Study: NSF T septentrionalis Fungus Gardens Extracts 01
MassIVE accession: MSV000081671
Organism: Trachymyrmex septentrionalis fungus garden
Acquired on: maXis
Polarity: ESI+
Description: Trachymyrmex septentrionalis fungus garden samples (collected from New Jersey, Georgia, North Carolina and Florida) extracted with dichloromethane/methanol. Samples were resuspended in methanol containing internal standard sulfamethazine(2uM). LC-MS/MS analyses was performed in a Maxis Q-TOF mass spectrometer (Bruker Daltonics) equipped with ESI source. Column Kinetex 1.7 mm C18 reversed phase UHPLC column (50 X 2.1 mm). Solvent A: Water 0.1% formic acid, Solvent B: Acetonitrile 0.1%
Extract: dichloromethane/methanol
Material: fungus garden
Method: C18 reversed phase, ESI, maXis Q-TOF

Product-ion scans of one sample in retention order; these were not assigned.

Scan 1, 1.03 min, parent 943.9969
# m/z, Height [%]
943.9904, 100.0
638.0504, 10.6
731.6747, 9.6
823.8077, 9.6
824.8156, 9.4
814.8329, 7.4
704.6476, 7.2
800.5289, 6.8
610.6892, 6.6
747.9227, 4.4

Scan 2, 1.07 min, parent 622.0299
# m/z, Height [%]
622.0278, 100.0
477.9937, 21.3
541.0064, 19.3
392.9591, 16.9
391.9682, 16.4
540.0044, 16.2
406.9177, 12.7
498.9661, 12.1
468.9501, 11.1
284.0029, 11.0
229.9204, 10.6
295.0152, 10.0
289.9388, 9.9
448.9408, 8.8
361.0717, 8.4
472.8309, 8.1
501.1944, 8.0
572.7734, 8.0
449.9712, 7.7
541.1520, 7.0
457.1233, 6.7
557.9969, 6.5
494.0336, 6.3
369.0655, 6.2
473.9216, 6.1
398.9732, 5.1

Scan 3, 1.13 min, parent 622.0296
# m/z, Height [%]
622.0314, 100.0
456.0078, 22.0
558.0165, 11.0
313.1352, 9.1
325.1559, 9.1
533.0851, 8.8
442.9031, 8.3
262.0757, 8.2
563.0079, 8.1
456.9752, 7.4
360.9945, 7.3
267.1104, 7.2
556.8348, 7.1
384.9188, 7.0
518.2155, 7.0
330.0186, 6.9
540.0053, 6.8
393.9727, 5.5
437.8107, 4.7
604.0358, 4.6
578.0072, 4.5
613.0335, 3.8
404.8141, 3.6
434.7606, 3.6
479.1497, 3.6
547.1833, 3.5

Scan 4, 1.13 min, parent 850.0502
# m/z, Height [%]
807.9961, 100.0
808.9997, 47.9
560.8250, 18.8
606.1035, 18.2
678.7223, 17.4
652.8151, 17.2
638.7769, 15.7
393.0191, 14.6
430.9135, 14.6
690.9247, 14.6
213.0565, 14.4
810.0298, 13.4
506.0028, 13.2
828.4918, 13.2
705.8325, 12.5
507.0708, 12.3
808.0793, 12.1
668.8666, 11.5
602.8746, 11.3
624.9099, 11.1
684.2832, 11.1
532.8667, 10.7
647.9045, 10.0
791.0920, 9.8
586.8700, 8.8
806.2259, 7.9
807.3737, 6.7
543.9714, 5.6

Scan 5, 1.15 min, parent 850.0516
# m/z, Height [%]
808.0027, 100.0
493.0734, 25.3
440.9074, 21.2
713.1227, 20.2
593.0739, 18.9
536.1407, 17.1
576.6495, 16.7
299.0634, 16.1
808.9867, 15.8
549.1163, 15.4
195.9696, 15.2
661.4641, 14.0
733.9901, 14.0
683.8890, 13.2
671.3547, 13.0
625.0757, 12.8
647.9644, 11.5
467.0030, 10.7
532.9478, 10.5
474.9891, 10.3
550.6324, 10.3
617.0119, 10.1
700.7278, 9.9
515.9146, 9.7
596.8726, 9.7
847.9446, 9.7
465.7248, 9.5
577.0740, 9.3

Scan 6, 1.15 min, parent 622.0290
# m/z, Height [%]
622.0298, 100.0
539.9981, 16.8
540.9965, 11.7
600.0132, 8.5
365.4127, 8.2
428.3809, 8.2
450.9285, 8.1
319.1924, 6.9
478.0070, 6.8
572.8146, 6.7
505.9634, 6.6
245.1289, 6.5
481.9165, 6.1
446.6869, 5.9
521.7230, 5.9
339.2140, 5.8
489.9419, 5.3
580.8358, 5.2
395.9514, 5.0
477.9789, 4.8
574.9453, 4.7
481.9788, 4.6
455.9756, 4.4
441.9658, 4.3
252.0144, 4.0
418.6862, 3.8
348.9071, 3.7
480.9986, 3.2

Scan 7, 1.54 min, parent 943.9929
# m/z, Height [%]
943.9848, 100.0
728.0881, 13.6
279.1260, 13.4
685.0330, 11.5
320.1907, 11.1
209.1112, 10.8
665.0610, 10.6
747.2018, 10.3
582.3245, 10.0
906.2708, 9.6
497.7509, 9.5
923.0309, 9.3
221.1131, 9.2
660.6823, 8.5
732.9600, 7.8
703.9609, 7.5
628.8505, 7.4
599.1147, 6.7
696.9414, 6.7
677.9794, 6.5
815.7595, 6.3
713.0311, 6.0
726.8103, 6.0
658.8892, 5.8

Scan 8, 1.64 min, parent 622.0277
# m/z, Height [%]
622.0325, 100.0
540.0084, 60.7
371.1357, 17.5
306.9264, 15.3
522.1939, 15.3
381.8642, 13.8
435.9737, 12.2
558.0087, 10.4
613.0668, 10.4
482.8881, 10.2
549.0038, 10.1
482.8659, 9.6
485.1613, 9.6
610.8893, 9.4
383.9856, 8.9
505.3065, 8.9
428.9573, 8.4
536.2060, 8.4
352.9405, 8.1
392.7744, 7.3
475.9872, 6.7
604.7565, 6.0
387.7173, 5.4

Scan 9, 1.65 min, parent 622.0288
# m/z, Height [%]
622.0291, 100.0
478.0011, 29.3
393.0111, 18.2
606.2244, 14.3
442.9158, 13.8
320.0694, 12.3
317.0757, 11.7
366.9040, 11.0
388.9674, 10.7
415.9624, 10.7
540.0107, 9.4
462.9273, 9.1
305.9563, 8.8
460.8787, 8.8
343.1085, 8.6
455.9873, 8.4
541.0094, 7.8
562.6396, 7.8
280.8372, 7.6
326.9642, 6.2
417.2222, 4.7
322.9761, 4.2

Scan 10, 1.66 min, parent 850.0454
# m/z, Height [%]
808.0020, 100.0
809.0038, 22.5
679.0983, 13.8
705.7856, 13.7
726.8163, 11.9
442.9155, 10.9
811.2593, 9.9
628.9460, 9.4
746.0981, 9.3
240.8669, 9.0
793.0122, 8.6
375.1152, 8.3
590.8312, 8.3
485.9314, 7.3
625.7504, 7.3
647.5506, 7.3
655.1229, 6.4
637.0690, 4.6

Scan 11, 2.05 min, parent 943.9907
# m/z, Height [%]
943.9932, 100.0
734.1122, 14.6
752.8077, 11.6
355.9108, 10.5
250.1773, 10.0
738.7842, 10.0
765.9442, 9.9
409.0594, 9.7
582.8644, 9.6
746.7524, 9.3
422.8882, 9.1
539.4796, 9.1
636.9462, 9.1
796.0966, 8.2
468.8848, 8.1
631.8699, 7.9
716.0727, 7.9
929.0507, 7.9
634.8659, 7.8
596.5596, 7.5
758.7244, 7.5
856.6989, 7.5
491.6590, 6.7
761.1417, 5.3

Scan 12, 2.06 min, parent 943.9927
# m/z, Height [%]
943.9910, 100.0
592.6083, 12.0
590.7430, 10.9
767.7167, 9.7
768.7134, 9.5
606.1585, 9.1
672.5640, 8.7
750.7642, 8.7
712.2648, 8.4
651.0263, 8.3
399.8969, 7.6
599.8719, 7.5
362.0825, 7.3
740.8094, 7.0
787.9759, 6.7
500.0673, 6.6
705.0063, 6.1
644.5262, 6.0
507.8789, 5.5
738.7525, 4.8
543.8270, 4.3
563.8969, 3.7

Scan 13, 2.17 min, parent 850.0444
# m/z, Height [%]
807.9996, 100.0
809.0300, 29.2
575.7426, 17.6
808.9839, 17.1
514.9487, 15.3
836.4103, 12.1
310.9293, 11.9
651.8344, 11.8
580.4043, 11.6
408.9138, 11.1
660.8592, 10.3
318.9329, 9.8
778.9393, 9.0
656.7981, 8.6
460.7480, 8.5
792.0068, 8.5
472.9504, 8.3
779.1608, 7.3
662.8165, 7.0
683.7941, 5.8

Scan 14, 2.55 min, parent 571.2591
# m/z, Height [%]
301.0709, 100.0
243.1729, 22.6
328.9505, 20.6
302.0722, 19.2
311.1658, 16.8
300.8450, 16.6
276.1677, 13.4
291.1552, 13.4
391.9565, 12.7
399.0895, 12.1
390.9930, 10.5
454.0754, 10.3
467.2731, 9.4
536.9808, 9.4
537.1356, 9.4
467.0341, 9.0
215.0308, 8.5
534.1078, 8.5
383.1380, 8.3
506.9010, 7.0
226.0248, 6.9
486.0438, 5.6
433.1327, 5.2

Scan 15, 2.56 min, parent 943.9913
# m/z, Height [%]
943.9892, 100.0
741.9381, 23.4
816.0822, 21.7
359.1258, 18.1
638.5102, 17.9
503.4490, 17.0
600.1125, 16.2
866.9716, 16.2
710.3976, 15.9
853.0899, 15.9
684.8900, 15.3
452.8277, 13.7
757.1227, 13.7
527.9111, 13.3
815.6680, 13.1
787.2002, 12.8
647.0221, 12.6
570.9767, 12.2
305.0734, 12.0
608.9764, 12.0
458.9243, 11.9
563.0112, 11.9
750.7885, 11.7
293.1755, 11.3
301.0611, 10.6
566.9457, 10.4
605.2215, 9.9
879.7189, 9.9

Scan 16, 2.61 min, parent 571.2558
# m/z, Height [%]
301.0711, 100.0
293.1722, 37.5
302.0735, 22.9
294.1736, 16.5
338.2182, 9.1
461.0123, 8.6
303.0755, 7.5
208.0128, 7.4
355.2186, 7.2
553.0060, 7.2
555.0834, 7.1
317.0479, 7.0
401.0486, 6.6
259.9031, 6.6
269.0399, 6.1
371.0622, 6.0
301.1158, 5.6
471.0929, 5.6
390.2668, 5.5
522.1712, 5.3
302.9470, 5.2
353.8773, 5.1
449.0392, 4.9
358.0401, 4.7
301.1521, 4.6
307.0123, 4.3
304.0702, 4.1
457.9702, 4.1

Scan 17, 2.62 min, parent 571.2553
# m/z, Height [%]
301.0733, 100.0
293.1727, 81.4
291.1643, 10.6
378.8374, 8.8
294.1698, 8.7
442.9504, 7.6
540.1628, 7.5
402.9850, 7.1
231.0230, 6.2
498.9879, 6.1
300.8211, 6.0
356.0429, 6.0
539.0906, 5.7
295.9863, 5.7
312.1934, 5.7
411.0403, 5.7
188.8469, 5.6
411.9138, 5.6
413.0207, 5.6
447.4682, 5.3
462.6524, 5.3
302.0849, 5.2
365.1409, 5.1
333.0357, 4.8
409.3999, 4.7
393.0223, 4.2
204.0859, 4.1
322.1023, 4.0

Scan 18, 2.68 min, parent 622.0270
# m/z, Height [%]
622.0308, 100.0
269.9334, 12.5
558.0264, 11.9
516.9933, 11.6
539.9911, 10.5
393.9662, 9.9
445.1047, 9.6
308.9304, 9.5
424.3491, 9.4
312.1898, 8.4
599.7468, 8.3
276.1343, 7.8
341.1483, 7.8
186.0970, 7.7
374.8873, 7.5
442.2671, 7.5
408.9805, 7.3
479.0731, 7.0
416.0719, 6.9
580.9971, 6.9
353.1091, 6.7
389.0807, 6.6
406.0642, 6.4
521.0174, 6.2
477.9886, 6.0
490.0545, 5.9
507.2055, 5.5
423.0973, 4.9

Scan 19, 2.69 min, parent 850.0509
# m/z, Height [%]
807.9968, 100.0
213.0762, 12.7
519.0742, 12.4
682.0493, 11.9
808.1605, 9.9
707.6182, 9.4
708.1118, 8.7
586.3754, 8.2
660.0940, 8.1
504.1204, 7.8
576.1522, 7.8
501.0576, 7.0
667.6441, 7.0
806.2661, 7.0
490.1150, 6.7
584.0898, 6.7
612.9465, 6.7
570.0246, 5.9
377.0128, 5.8
498.0902, 5.8
813.6812, 5.6
773.5118, 5.4
491.0466, 5.3
833.1003, 5.0
713.1045, 4.9
816.1281, 4.9
842.0782, 4.8
577.2766, 4.7

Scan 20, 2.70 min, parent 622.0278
# m/z, Height [%]
622.0275, 100.0
540.0024, 32.1
558.0086, 13.3
317.0403, 13.1
471.1650, 13.0
279.0658, 12.0
405.0686, 12.0
242.1284, 10.8
269.0917, 10.7
311.0919, 10.7
501.0369, 10.3
259.0857, 10.2
514.1381, 10.2
586.9550, 10.1
371.2068, 9.3
387.1026, 9.3
312.9843, 9.0
408.1331, 9.0
349.9583, 8.3
458.0230, 8.2
320.1743, 8.1
381.1286, 8.1
431.0447, 7.5
196.0558, 7.1
353.1259, 7.1
620.2885, 7.0
384.0833, 6.7
309.9417, 6.6

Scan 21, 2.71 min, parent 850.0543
# m/z, Height [%]
807.9923, 100.0
809.0478, 14.8
501.0243, 13.8
324.1328, 13.5
581.0439, 13.3
812.0417, 13.2
702.5463, 12.6
808.9976, 12.6
572.0521, 11.9
479.0614, 10.7
650.4858, 10.7
627.9949, 10.5
600.2856, 10.2
842.0361, 9.9
543.0785, 9.6
692.0138, 9.3
831.3166, 9.3
403.0660, 9.2
563.1534, 8.9
235.0471, 8.6
442.1060, 8.6
364.2319, 8.3
709.0902, 8.3
655.0665, 8.1
749.0667, 8.0
288.0745, 7.7
312.9922, 7.7
657.5076, 7.7

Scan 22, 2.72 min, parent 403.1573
# m/z, Height [%]
220.0960, 100.0
221.1036, 32.6
258.0904, 18.5
213.0714, 17.9
195.0680, 11.2
247.0085, 8.0
363.1880, 7.0
313.1073, 6.9
214.0736, 6.8
220.1796, 6.7
273.1320, 6.7
260.9654, 6.2
178.0465, 6.1
269.0897, 4.5
223.8146, 3.7
284.1125, 3.1
256.0434, 2.7

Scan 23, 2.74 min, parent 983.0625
# m/z, Height [%]
922.0015, 100.0
923.0107, 22.4
591.1678, 16.8
585.1422, 14.7
413.2706, 13.4
703.1168, 13.3
781.6345, 12.9
721.9525, 12.0
511.1163, 11.3
603.0692, 11.0
663.5568, 10.9
626.9893, 10.5
293.1762, 10.3
351.0186, 10.0
773.1797, 10.0
681.1492, 9.9
921.8546, 9.8
922.2375, 9.8
754.5602, 9.5
978.6275, 9.3
937.0108, 9.2
538.9321, 9.1
653.7603, 9.1
667.1291, 8.8
818.1956, 8.5
549.0867, 8.1
656.1147, 7.9
709.0115, 7.9

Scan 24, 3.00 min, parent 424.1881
# m/z, Height [%]
424.1897, 100.0
220.1027, 19.6
194.0056, 10.6
256.9750, 9.4
310.9087, 8.8
209.9748, 8.4
211.1523, 8.4
205.1050, 7.9
294.9627, 7.6
369.9113, 7.6
230.0340, 7.0
178.0539, 6.7
300.1599, 5.7
230.0952, 5.7
254.1678, 5.7
311.1856, 5.7
221.1053, 5.3
302.9534, 5.1
262.0739, 4.6
264.0704, 3.5
295.1837, 3.5

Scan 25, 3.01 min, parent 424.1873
# m/z, Height [%]
424.1876, 100.0
262.0819, 16.1
261.0418, 12.4
252.9592, 11.8
296.0889, 11.8
327.0450, 10.8
178.0581, 10.6
334.9138, 10.4
339.2151, 10.1
309.0019, 9.6
404.1659, 9.5
311.0292, 9.1
252.1586, 9.0
310.9294, 8.8
333.0346, 7.8
352.1848, 7.8
405.2003, 7.7
222.0246, 7.6
221.1037, 7.3
302.8843, 5.9
268.0261, 5.2
364.0252, 5.1
309.0980, 3.6

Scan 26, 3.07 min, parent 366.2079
# m/z, Height [%]
208.0973, 100.0
309.1594, 71.9
261.1461, 32.9
279.1458, 22.9
331.2095, 21.0
281.1645, 19.9
182.9907, 16.2
325.0868, 16.0
299.1947, 15.1
215.1773, 14.8
323.1198, 14.6
220.1086, 14.3
251.1577, 14.2
280.1586, 13.7
244.0009, 13.4
340.2443, 13.4
220.0952, 11.1
310.1674, 10.6
289.1867, 10.0
302.9707, 9.7
257.0982, 9.6
259.0198, 9.6
222.1149, 8.9
287.1849, 8.4
262.1421, 8.3
322.1091, 7.8
272.1027, 7.7
335.9433, 7.7

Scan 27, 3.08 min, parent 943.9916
# m/z, Height [%]
943.9937, 100.0
714.9503, 16.7
852.2296, 15.9
552.5101, 15.7
691.8758, 14.8
769.5253, 14.4
657.0098, 13.9
497.4971, 13.5
330.1587, 13.3
673.8071, 12.8
742.9840, 12.8
848.8368, 12.4
804.9043, 12.2
785.8734, 11.9
336.7764, 11.5
824.9647, 11.5
542.7381, 11.1
592.9496, 11.1
660.3234, 10.7
702.7604, 10.7
809.0376, 10.7
393.3316, 10.4
568.7223, 10.4
638.9331, 10.4
658.9742, 10.0
704.9342, 10.0
863.1100, 10.0
293.1679, 9.4

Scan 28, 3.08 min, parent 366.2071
# m/z, Height [%]
208.0963, 100.0
309.1552, 56.5
213.1287, 26.9
261.1318, 17.1
279.1420, 11.9
233.1369, 11.0
220.1113, 10.8
310.1542, 10.8
331.1758, 9.9
281.1587, 9.0
348.1205, 8.0
208.8632, 7.0
166.0640, 6.9
195.1117, 6.9
252.1555, 6.9
229.0509, 6.3
181.1429, 6.2
221.1135, 6.2
223.1507, 6.2
359.2392, 6.2
211.1398, 5.8
347.2269, 5.8
287.1784, 5.7
236.1189, 5.6
209.0919, 5.4
264.1329, 5.4
310.1937, 5.4
262.1397, 4.7

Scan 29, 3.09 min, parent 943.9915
# m/z, Height [%]
943.9984, 100.0
766.9725, 17.9
398.0989, 16.3
307.1524, 16.1
755.0038, 16.1
612.0347, 15.8
576.5502, 15.6
796.6061, 15.6
428.7161, 15.4
587.0546, 15.4
611.0181, 15.2
234.0320, 14.4
597.4801, 13.6
724.0042, 13.0
703.1248, 12.8
411.9349, 12.6
707.8528, 12.6
597.2172, 12.5
892.7728, 12.3
570.0760, 11.9
704.7174, 11.9
705.7360, 11.7
727.5953, 11.3
453.1990, 11.1
480.4876, 11.1
769.9434, 11.1
901.9975, 11.1
554.7950, 10.7

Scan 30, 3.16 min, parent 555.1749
# m/z, Height [%]
247.0455, 100.0
265.0632, 58.6
211.0274, 37.6
248.0638, 29.3
281.0842, 25.2
384.9966, 21.3
442.1470, 20.1
229.0448, 19.7
271.1549, 18.5
423.0835, 18.1
499.1225, 18.1
258.9720, 16.9
399.1113, 16.5
406.0486, 16.5
513.0435, 16.5
523.2139, 16.1
401.1186, 15.7
421.0450, 15.6
288.1621, 14.2
212.0284, 13.4
312.0752, 13.2
449.1229, 12.0
241.0526, 11.8
291.1504, 11.6
307.1270, 10.6
432.2027, 10.2
373.0285, 10.0
367.0852, 9.6

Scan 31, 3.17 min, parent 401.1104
# m/z, Height [%]
247.0459, 100.0
265.0643, 41.1
229.0484, 27.3
211.0311, 13.5
327.0890, 11.0
270.9851, 9.5
242.9836, 9.3
263.0731, 8.9
266.0575, 8.8
239.0792, 8.7
266.1703, 8.2
251.0609, 8.1
322.2134, 8.0
291.0169, 7.5
219.0283, 7.1
250.9264, 7.1
258.2863, 7.0
230.0756, 6.9
338.9745, 6.9
208.0594, 6.8
228.0136, 6.8
309.1478, 6.6
305.0657, 6.5
248.0466, 6.3
232.1086, 5.8
226.9947, 5.7
257.1892, 4.5
303.0273, 4.2

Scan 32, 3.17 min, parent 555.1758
# m/z, Height [%]
247.0504, 100.0
401.1169, 35.9
229.0405, 35.1
383.0891, 18.3
265.0686, 15.8
266.1699, 14.5
252.0304, 14.0
397.9526, 13.3
397.0621, 12.8
322.1359, 12.6
311.1831, 12.1
351.0240, 12.1
342.9892, 12.0
382.0273, 11.8
329.0968, 11.6
347.0358, 11.2
388.0406, 10.8
493.0374, 10.8
239.0879, 10.7
314.1137, 10.5
320.0533, 10.5
443.0644, 9.7
213.1212, 9.5
215.1004, 9.5
302.9992, 9.5
305.1215, 9.3
384.1210, 9.3
419.0536, 8.9

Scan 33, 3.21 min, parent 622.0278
# m/z, Height [%]
622.0229, 100.0
540.0068, 21.8
298.9407, 11.7
294.1551, 10.9
319.2186, 10.7
372.1440, 10.3
314.1447, 10.0
463.4653, 10.0
477.9948, 9.9
187.0939, 9.6
395.9898, 9.6
340.9381, 9.1
332.9482, 8.9
325.1049, 8.5
374.3668, 8.5
331.9533, 8.0
379.1254, 8.0
476.0097, 8.0
423.2349, 7.5
455.0254, 7.5
220.1081, 6.8
497.9188, 6.8
354.0140, 6.6
551.2021, 6.2
365.9853, 6.1
290.0055, 6.0
467.0635, 6.0
413.1034, 5.9

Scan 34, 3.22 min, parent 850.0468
# m/z, Height [%]
808.0055, 100.0
808.0687, 13.9
808.9969, 13.8
643.1087, 13.1
691.0585, 12.6
668.6585, 11.5
319.2160, 11.1
538.8256, 10.8
485.1101, 10.7
596.9983, 10.2
444.9283, 9.7
498.0007, 9.7
681.9498, 8.9
445.0860, 8.8
413.2585, 8.7
620.8998, 8.7
697.0065, 8.4
649.1923, 8.2
810.0109, 8.2
394.1287, 8.0
591.9149, 7.5
769.9871, 7.5
539.9911, 7.4
692.8113, 7.4
385.2156, 7.1
527.0449, 7.1
543.9657, 7.1
230.0932, 7.0

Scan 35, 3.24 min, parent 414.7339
# m/z, Height [%]
376.1963, 100.0
309.1583, 71.8
261.1326, 43.9
222.0726, 30.0
213.1268, 26.1
377.1956, 22.5
249.9705, 19.8
252.0902, 18.6
383.0964, 18.2
255.1118, 17.7
238.8875, 17.3
348.9271, 16.6
223.0742, 16.4
219.0468, 16.1
227.1396, 15.9
324.2201, 15.7
378.2169, 15.4
223.1485, 13.6
237.0391, 13.6
220.0386, 12.9
410.8968, 12.9
375.9475, 12.5
233.1397, 12.3
280.1543, 12.3
289.1552, 12.3
344.1942, 12.1
238.1423, 12.0
304.9485, 12.0

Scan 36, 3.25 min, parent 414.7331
# m/z, Height [%]
376.1971, 100.0
309.1573, 34.8
213.1217, 27.8
261.1332, 22.0
229.1304, 12.6
279.1431, 12.2
220.1084, 12.1
255.0591, 10.8
298.0175, 10.6
219.1045, 9.8
331.0614, 9.6
374.2429, 8.9
227.0453, 8.6
262.1324, 8.6
281.1403, 8.5
299.9706, 8.5
336.0020, 8.1
214.1272, 8.0
238.0816, 7.8
379.8840, 7.7
332.2420, 7.6
367.6545, 7.6
225.1285, 7.5
252.1638, 6.9
353.2401, 6.9
269.0399, 6.8
320.1869, 6.8
400.1740, 6.7

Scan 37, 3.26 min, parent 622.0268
# m/z, Height [%]
622.0297, 100.0
540.0092, 14.5
177.0537, 10.9
507.2064, 10.8
477.9766, 9.6
403.1381, 8.9
278.0433, 8.5
393.9636, 8.5
398.3878, 7.7
337.1129, 7.6
614.8698, 7.6
502.1568, 7.5
446.0879, 7.3
378.9320, 7.2
506.8831, 6.6
516.1315, 6.6
420.9756, 6.5
473.1845, 6.5
356.9195, 6.4
446.8870, 6.4
460.8412, 6.2
462.9366, 6.0
584.2092, 6.0
476.7300, 5.2
232.9902, 4.3

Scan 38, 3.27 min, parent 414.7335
# m/z, Height [%]
376.1986, 100.0
309.1583, 95.8
279.1430, 70.2
213.1248, 38.9
249.1328, 24.8
261.1383, 21.0
195.0195, 19.0
413.2063, 18.4
231.0387, 16.6
246.1729, 15.9
249.0717, 15.2
251.1448, 14.4
220.1039, 13.6
229.1544, 13.2
315.0704, 12.9
331.2179, 12.6
249.0039, 12.2
254.9269, 12.1
288.1830, 12.1
308.1341, 12.1
391.0884, 11.9
251.1640, 11.1
262.1309, 11.1
311.2578, 11.1
379.1693, 11.1
335.0566, 10.9
308.1042, 10.4
377.2066, 10.1

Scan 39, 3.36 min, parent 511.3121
# m/z, Height [%]
213.1226, 100.0
271.2008, 17.0
384.9455, 13.6
342.9888, 11.3
216.1107, 9.6
480.9883, 9.0
333.1590, 8.6
346.0919, 8.6
308.8925, 8.2
232.9634, 8.1
306.1202, 8.0
250.9079, 7.8
260.1287, 7.8
323.1438, 7.5
448.9911, 7.3
190.0505, 7.0
299.2013, 6.9
415.1461, 6.7
343.1512, 6.5
221.1300, 6.4
435.1966, 6.2
305.9806, 6.1
349.0269, 6.0
371.1042, 5.8
466.2419, 5.8
220.0605, 5.5
275.0530, 5.4
337.1345, 5.4

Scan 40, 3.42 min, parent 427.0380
# m/z, Height [%]
216.1230, 100.0
185.0984, 44.8
217.0701, 31.6
331.2048, 15.0
263.0592, 12.9
186.1062, 11.4
266.0796, 10.8
325.1038, 10.5
261.0589, 9.4
251.1205, 9.3
289.1787, 9.0
227.1434, 8.9
227.0558, 8.5
365.0634, 8.5
285.0516, 8.2
196.1099, 8.1
247.0309, 7.6
254.0518, 7.5
262.9422, 7.5
314.9767, 7.4
216.0636, 7.3
213.0492, 6.8
298.1957, 6.8
383.0233, 6.8
222.0044, 6.7
290.9764, 6.7
215.9138, 6.1
312.0239, 6.1

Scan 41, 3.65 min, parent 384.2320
# m/z, Height [%]
183.1490, 100.0
205.1294, 81.9
367.2235, 10.0
206.1280, 9.0
255.1001, 8.5
184.1408, 7.1
183.1891, 5.9
253.0663, 5.8
201.0721, 5.6
314.8526, 4.9
338.1276, 4.9
334.0781, 4.7
178.1226, 4.3
257.1497, 4.0
193.0541, 3.9
315.2672, 3.9
297.0501, 3.7
271.8985, 3.6
298.0581, 3.6
240.9840, 3.5
275.1290, 3.4
354.0887, 3.3
376.2189, 3.2
286.9835, 2.9
205.0039, 2.2

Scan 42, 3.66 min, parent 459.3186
# m/z, Height [%]
277.1741, 100.0
205.1313, 16.4
278.1784, 12.5
379.0629, 7.6
179.1227, 6.9
277.0977, 6.2
206.1457, 5.4
280.0989, 5.3
279.1819, 5.1
370.7918, 4.8
237.0855, 4.1
221.0798, 4.0
403.1183, 3.9
259.0864, 3.9
378.1169, 3.8
318.1098, 3.7
415.9030, 3.7
290.3488, 3.6
259.1735, 3.3
386.9079, 3.2
220.1380, 2.8
358.0024, 2.8
278.1290, 2.2

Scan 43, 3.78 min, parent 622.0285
# m/z, Height [%]
622.0248, 100.0
540.0037, 28.0
475.9806, 25.2
501.0146, 16.4
436.0226, 16.3
477.2298, 15.3
399.1176, 14.4
342.9773, 12.5
456.8490, 12.2
349.1988, 12.1
298.9915, 11.6
337.1952, 11.1
447.7715, 11.0
212.9950, 10.8
501.9959, 10.5
474.9315, 10.1
605.2527, 9.8
520.0081, 9.6
559.9761, 9.6
275.1039, 9.4
543.1181, 9.4
204.9729, 8.8
320.9960, 8.7
393.9662, 8.4
583.6685, 8.2
318.8968, 7.9
351.9566, 7.9
439.9189, 7.9

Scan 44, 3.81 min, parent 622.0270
# m/z, Height [%]
622.0195, 100.0
540.0061, 15.7
268.0978, 14.6
392.4293, 12.4
470.5491, 12.3
477.9786, 12.0
290.9528, 11.7
362.0856, 10.7
372.9874, 10.7
343.1947, 10.4
338.8414, 10.1
475.9927, 10.1
319.0777, 9.8
320.9044, 9.8
333.3961, 9.3
476.0177, 8.6
482.2811, 8.6
428.1859, 8.4
482.9752, 8.3
559.0307, 8.3
598.7219, 8.3
440.2017, 8.0
356.1037, 7.4
454.9868, 7.4
441.2098, 7.1
485.0392, 7.1
583.7891, 6.8
537.9408, 6.2

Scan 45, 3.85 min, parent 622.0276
# m/z, Height [%]
622.0283, 100.0
267.9698, 17.3
582.7029, 13.3
350.0908, 11.4
379.0854, 10.9
448.0135, 10.5
577.3100, 10.1
480.0767, 10.0
310.8392, 9.9
486.0294, 9.8
272.9055, 9.1
414.7358, 9.1
248.9829, 8.6
529.3081, 8.4
535.8533, 8.4
264.9750, 8.0
606.1504, 8.0
602.1874, 7.9
338.9854, 7.8
406.9129, 7.5
402.1229, 7.4
421.1359, 6.8
566.7669, 6.4
580.7614, 6.1
551.8737, 5.3
484.7632, 4.3
539.9919, 4.1
593.2082, 3.9

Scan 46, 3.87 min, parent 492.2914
# m/z, Height [%]
270.9648, 100.0
358.1547, 98.3
241.0193, 95.0
385.0460, 79.0
233.1602, 72.3
352.0251, 70.6
259.1776, 68.9
431.0648, 68.9
269.2148, 62.2
279.1130, 59.7
284.1801, 58.8
398.4410, 58.8
293.0219, 56.3
244.1689, 55.5
247.0937, 55.5
404.1474, 55.5
274.9574, 54.6
328.9742, 53.8
475.4960, 53.8
269.1225, 52.9
429.2247, 52.9
462.0776, 52.1
458.9707, 47.1
349.9500, 46.2
464.8839, 46.2
489.3102, 46.2
476.8628, 42.8
438.9790, 40.3

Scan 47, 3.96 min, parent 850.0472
# m/z, Height [%]
808.0046, 100.0
554.0125, 28.7
541.9172, 27.3
808.9954, 19.8
571.1594, 19.0
624.9629, 19.0
426.7528, 18.0
571.2298, 18.0
649.3088, 17.6
791.7734, 16.8
785.2282, 15.2
665.1069, 15.0
270.9148, 14.6
646.8393, 14.0
700.1674, 14.0
208.0405, 13.8
528.9014, 13.8
809.0864, 13.6
700.0522, 13.4
408.9963, 13.2
748.0232, 13.2
728.4858, 13.0
773.3135, 12.2
783.9155, 12.2
774.7094, 12.0
541.3005, 11.8
820.8525, 11.8
557.1607, 11.6

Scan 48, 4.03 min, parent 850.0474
# m/z, Height [%]
808.0052, 100.0
808.9980, 23.1
798.1906, 18.8
243.1391, 16.3
396.1985, 15.8
648.2418, 14.9
768.4724, 14.3
229.9722, 14.0
633.2045, 14.0
663.9832, 12.6
233.1639, 11.5
722.9681, 11.5
634.8315, 11.2
817.4136, 10.7
741.1736, 10.5
509.5480, 10.4
566.9422, 10.4
643.1972, 10.4
432.1257, 10.2
541.3031, 10.2
674.2838, 10.1
688.7829, 9.9
717.3365, 9.9
492.2499, 9.6
574.9302, 9.0
624.7769, 9.0
736.8588, 8.8
257.1525, 8.7

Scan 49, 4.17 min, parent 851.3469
# m/z, Height [%]
807.9995, 100.0
213.1239, 28.0
634.8962, 14.3
581.2354, 12.5
498.9645, 12.2
662.1119, 11.4
508.0340, 10.2
568.6771, 10.0
627.3792, 9.9
665.2886, 9.8
606.7374, 9.7
651.0723, 9.3
659.2319, 8.7
573.9797, 8.6
700.2545, 8.6
730.7888, 8.4
339.0080, 8.2
604.1101, 8.1
794.0361, 8.0
747.8423, 7.8
662.6845, 7.7
564.9740, 7.5
630.0504, 7.5
624.1232, 6.7
344.9246, 6.6
697.4250, 6.6
264.0505, 6.5
708.9819, 6.5

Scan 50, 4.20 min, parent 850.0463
# m/z, Height [%]
808.0073, 100.0
809.0145, 40.0
610.2049, 19.0
214.1206, 18.2
761.1326, 17.2
587.8760, 16.0
263.1178, 15.6
594.8399, 15.6
570.0732, 15.2
680.0883, 14.6
464.1787, 14.4
308.9774, 14.2
314.0501, 13.8
207.0628, 13.4
504.6129, 13.0
536.7632, 13.0
580.1654, 13.0
792.2447, 12.8
550.8863, 12.6
809.9994, 12.6
747.9575, 12.0
845.8844, 11.8
325.1196, 11.6
293.0125, 11.4
538.3586, 11.0
516.2894, 10.8
710.2043, 10.8
299.0655, 10.6

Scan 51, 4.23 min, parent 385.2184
# m/z, Height [%]
385.2188, 100.0
211.9809, 17.6
335.2347, 17.2
242.0685, 14.4
211.0276, 13.3
357.1481, 13.0
308.0029, 12.8
263.1027, 12.1
318.9861, 11.5
258.8693, 10.8
268.0868, 10.7
371.2029, 10.1
318.0644, 9.6
342.1415, 9.6
204.8388, 9.4
259.0249, 9.4
283.9306, 9.4
310.9627, 9.2
323.2199, 9.2
304.8781, 9.1
340.1859, 8.2
172.8986, 8.0
341.1199, 8.0
194.0239, 7.5
262.9236, 6.9
304.2026, 6.9
